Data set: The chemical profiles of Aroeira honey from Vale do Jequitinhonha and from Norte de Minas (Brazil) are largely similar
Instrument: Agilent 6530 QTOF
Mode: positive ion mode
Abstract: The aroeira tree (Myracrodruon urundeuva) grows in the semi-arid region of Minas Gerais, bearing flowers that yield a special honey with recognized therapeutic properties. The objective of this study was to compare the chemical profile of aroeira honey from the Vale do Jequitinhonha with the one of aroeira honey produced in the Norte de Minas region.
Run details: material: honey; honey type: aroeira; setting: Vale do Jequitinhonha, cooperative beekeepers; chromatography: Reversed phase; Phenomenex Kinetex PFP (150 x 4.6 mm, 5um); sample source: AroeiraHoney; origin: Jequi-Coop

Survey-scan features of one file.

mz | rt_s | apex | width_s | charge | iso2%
213.084 | 149 | 2.5e3 | 4 | - | -
117.055 | 149 | 2.2e3 | 10 | - | -
245.114 | 149 | 2.0e3 | 5 | - | -
113.069 | 149 | 2.0e3 | 4 | - | -
344.089 | 149 | 1.9e3 | 4 | - | -
212.065 | 149 | 1.9e3 | 3 | - | -
157.050 | 149 | 1.9e3 | 5 | - | -
577.110 | 149 | 1.7e3 | 6 | - | -
101.008 | 149 | 1.6e3 | 8 | - | -
167.071 | 149 | 1.6e3 | 4 | - | -
434.620 | 149 | 1.5e3 | 7 | - | -
379.033 | 149 | 1.5e3 | 4 | - | -
516.158 | 149 | 1.5e3 | 2 | - | -
257.082 | 149 | 1.4e3 | 4 | - | -
677.202 | 149 | 1.2e3 | 3 | - | -
164.044 | 149 | 1.2e3 | 3 | - | -
450.160 | 149 | 1.1e3 | 3 | - | -
161.061 | 149 | 3.9e3 | 4 | - | -
121.028 | 149 | 3.0e3 | 7 | - | -
311.075 | 149 | 3.0e3 | 5 | - | -
121.062 | 149 | 2.3e3 | 6 | - | -
141.055 | 149 | 2.3e3 | 6 | - | -
307.012 | 149 | 2.2e3 | 4 | - | -
342.195 | 149 | 1.3e3 | 4 | - | -
345.058 | 149 | 1.1e3 | 4 | - | -
205.092 | 149 | 1.1e3 | 4 | - | -
973.324 | 149 | 1.1e3 | 5 | - | -
107.049 | 150 | 4.1e3 | 6 | - | -
208.063 | 150 | 3.6e3 | 6 | - | -
613.201 | 150 | 3.5e3 | 3 | - | -
901.282 | 150 | 3.4e3 | 5 | 1 | -
119.049 | 150 | 3.2e3 | 5 | - | -
179.071 | 150 | 3.0e3 | 4 | - | -
541.152 | 150 | 2.9e3 | 6 | - | -
113.024 | 150 | 2.8e3 | 8 | - | -
369.118 | 150 | 2.5e3 | 5 | 1 | -
361.085 | 150 | 2.5e3 | 3 | - | -
351.107 | 150 | 2.3e3 | 3 | - | -
217.050 | 150 | 2.2e3 | 3 | - | -
196.062 | 150 | 2.1e3 | 6 | - | -
